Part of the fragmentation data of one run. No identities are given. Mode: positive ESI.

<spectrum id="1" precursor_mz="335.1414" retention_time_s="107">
<mass>245.010 316.953 315.046 317.984 274.148 299.213 317.103 316.063 289.022 133.053</mass>
<int>1000 359 332 251 228 180 162 155 154 128</int>
</spectrum>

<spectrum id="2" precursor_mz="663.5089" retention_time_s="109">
<mass>607.339 551.244 552.247 495.149 608.248 551.414 549.268 496.175 624.772 336.159</mass>
<int>1000 733 444 310 250 227 152 138 104 103</int>
</spectrum>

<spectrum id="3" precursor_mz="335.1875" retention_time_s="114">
<mass>244.946 317.040 315.091 263.028 313.119 306.178 315.317 242.928 217.986 235.918</mass>
<int>1000 880 674 373 290 240 237 222 206 198</int>
</spectrum>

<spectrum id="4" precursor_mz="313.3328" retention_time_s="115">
<mass>253.154 255.979 294.752 295.991 138.147 257.147 227.147 212.085 191.084 213.209</mass>
<int>1000 641 591 588 529 527 498 474 458 456</int>
</spectrum>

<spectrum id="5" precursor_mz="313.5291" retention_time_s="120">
<mass>296.329 241.023 297.928 267.124 267.290 257.147 299.147 279.336 123.095 250.039</mass>
<int>1000 983 937 924 888 875 724 652 633 605</int>
</spectrum>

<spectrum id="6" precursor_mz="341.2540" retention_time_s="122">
<mass>265.256 323.897 252.054 265.051 304.164 322.897 334.833 235.928 149.032 304.344</mass>
<int>1000 641 585 535 510 496 483 472 459 452</int>
</spectrum>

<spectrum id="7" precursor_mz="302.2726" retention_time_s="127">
<mass>168.084 284.112 299.273 300.709 275.910 257.085 265.147 244.022 258.990 285.014</mass>
<int>1000 902 740 693 651 640 535 477 455 406</int>
</spectrum>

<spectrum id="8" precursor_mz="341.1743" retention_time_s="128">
<mass>324.860 311.086 200.991 199.112 101.084 266.897 265.070 249.053 285.209 321.011</mass>
<int>1000 906 870 868 743 549 546 524 512 505</int>
</spectrum>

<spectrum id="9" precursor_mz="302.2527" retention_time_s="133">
<mass>284.173 211.931 225.147 283.120 282.178 188.990 166.818 238.834 285.214 258.053</mass>
<int>1000 522 522 376 365 288 275 211 174 173</int>
</spectrum>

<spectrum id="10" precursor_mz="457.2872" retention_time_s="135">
<mass>425.132 439.152 432.055 426.159 363.959 454.805 428.492 440.094 399.178 411.773</mass>
<int>1000 168 155 142 127 106 100 98 94 93</int>
</spectrum>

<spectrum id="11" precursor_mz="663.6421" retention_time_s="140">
<mass>607.359 551.254 495.266 608.288 552.212 496.220 549.356 645.077 495.434 334.133</mass>
<int>1000 862 428 327 261 210 208 179 157 153</int>
</spectrum>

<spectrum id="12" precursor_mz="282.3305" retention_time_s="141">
<mass>265.232 247.152 135.136 263.104 219.125 165.119 191.940 139.053 264.092 180.983</mass>
<int>1000 757 398 382 286 285 235 221 203 192</int>
</spectrum>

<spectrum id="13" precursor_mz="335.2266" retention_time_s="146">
<mass>317.138 273.025 245.122 315.013 317.901 316.117 234.241 172.147 244.952 274.166</mass>
<int>1000 858 788 646 628 565 540 512 512 490</int>
</spectrum>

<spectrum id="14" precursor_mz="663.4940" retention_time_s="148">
<mass>551.266 607.297 608.377 552.255 495.239 496.148 549.304 643.735 469.335 565.180</mass>
<int>1000 941 438 353 316 272 140 116 116 99</int>
</spectrum>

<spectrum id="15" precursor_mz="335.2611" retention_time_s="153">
<mass>245.008 317.033 330.119 319.070 276.111 246.991 197.993 315.120 273.116 318.065</mass>
<int>1000 666 509 337 298 265 240 204 179 177</int>
</spectrum>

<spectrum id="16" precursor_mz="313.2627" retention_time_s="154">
<mass>277.241 123.115 295.137 296.213 147.116 277.836 149.156 161.991 277.048 280.897</mass>
<int>1000 709 639 512 481 459 348 326 315 280</int>
</spectrum>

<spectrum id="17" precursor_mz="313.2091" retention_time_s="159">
<mass>296.265 219.233 190.996 295.933 267.147 159.928 145.039 189.131 215.028 239.118</mass>
<int>1000 391 283 259 236 230 224 215 200 184</int>
</spectrum>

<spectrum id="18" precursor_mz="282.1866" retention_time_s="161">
<mass>247.257 263.233 245.108 135.160 262.837 182.118 180.084 177.071 231.991 212.082</mass>
<int>1000 389 326 310 310 279 275 260 235 217</int>
</spectrum>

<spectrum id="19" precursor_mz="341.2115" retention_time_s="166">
<mass>322.297 306.145 324.114 336.810 311.990 329.272 147.147 130.928 164.959 219.084</mass>
<int>1000 926 871 650 648 645 584 523 508 431</int>
</spectrum>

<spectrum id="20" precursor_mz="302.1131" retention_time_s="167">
<mass>166.032 285.151 283.136 137.066 283.982 167.115 200.928 148.014 171.022 284.143</mass>
<int>1000 292 163 158 78 64 52 49 43 40</int>
</spectrum>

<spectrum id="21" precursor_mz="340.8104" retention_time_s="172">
<mass>265.226 322.834 305.085 323.050 241.084 249.959 296.960 294.108 280.240 320.993</mass>
<int>1000 569 538 532 505 505 481 423 420 408</int>
</spectrum>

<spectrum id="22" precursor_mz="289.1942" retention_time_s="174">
<mass>210.979 157.991 271.044 270.022 247.053 164.115 142.022 238.990 161.116 225.053</mass>
<int>1000 521 486 455 312 305 262 261 260 239</int>
</spectrum>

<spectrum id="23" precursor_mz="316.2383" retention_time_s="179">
<mass>102.135 123.111 299.140 299.335 282.084 298.011 297.239 254.965 128.053 269.186</mass>
<int>1000 281 103 75 74 65 63 62 51 42</int>
</spectrum>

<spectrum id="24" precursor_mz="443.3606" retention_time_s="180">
<mass>245.063 228.079 425.297 412.301 415.211 229.003 360.299 308.022 426.079 407.334</mass>
<int>1000 459 260 221 190 180 172 166 161 153</int>
</spectrum>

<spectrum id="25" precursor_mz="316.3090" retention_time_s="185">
<mass>299.088 123.151 255.123 286.866 297.147 268.209 296.199 221.115 257.303 301.012</mass>
<int>1000 532 473 334 322 314 290 266 259 210</int>
</spectrum>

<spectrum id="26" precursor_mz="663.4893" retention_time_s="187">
<mass>607.300 552.285 496.208 551.266 495.254 608.236 549.164 587.960 642.554 498.585</mass>
<int>1000 717 505 488 418 404 190 167 162 149</int>
</spectrum>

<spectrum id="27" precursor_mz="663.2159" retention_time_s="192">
<mass>607.382 551.355 552.228 496.226 495.214 608.311 552.429 644.548 654.377 643.866</mass>
<int>1000 924 795 562 460 283 193 137 134 131</int>
</spectrum>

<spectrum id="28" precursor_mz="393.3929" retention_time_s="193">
<mass>376.121 373.990 268.215 211.122 375.262 372.834 335.149 251.054 252.143 269.162</mass>
<int>1000 711 450 421 386 372 352 349 326 282</int>
</spectrum>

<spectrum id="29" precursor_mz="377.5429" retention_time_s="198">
<mass>251.087 245.026 171.044 316.957 131.053 244.014 159.075 197.123 344.177 217.169</mass>
<int>1000 807 717 715 656 543 477 440 415 339</int>
</spectrum>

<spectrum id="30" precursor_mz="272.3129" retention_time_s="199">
<mass>140.156 123.157 167.084 230.084 253.063 252.173 226.084 115.027 254.053 243.022</mass>
<int>1000 609 470 394 368 349 341 332 240 231</int>
</spectrum>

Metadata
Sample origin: Fungi
Acquired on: amaZon X
Preparation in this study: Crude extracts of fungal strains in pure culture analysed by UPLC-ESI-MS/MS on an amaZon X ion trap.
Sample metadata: method: UPLC-ESI-MS/MS, amaZon X; setting: root endosphere isolate; material: crude extract of pure fungal culture
Title: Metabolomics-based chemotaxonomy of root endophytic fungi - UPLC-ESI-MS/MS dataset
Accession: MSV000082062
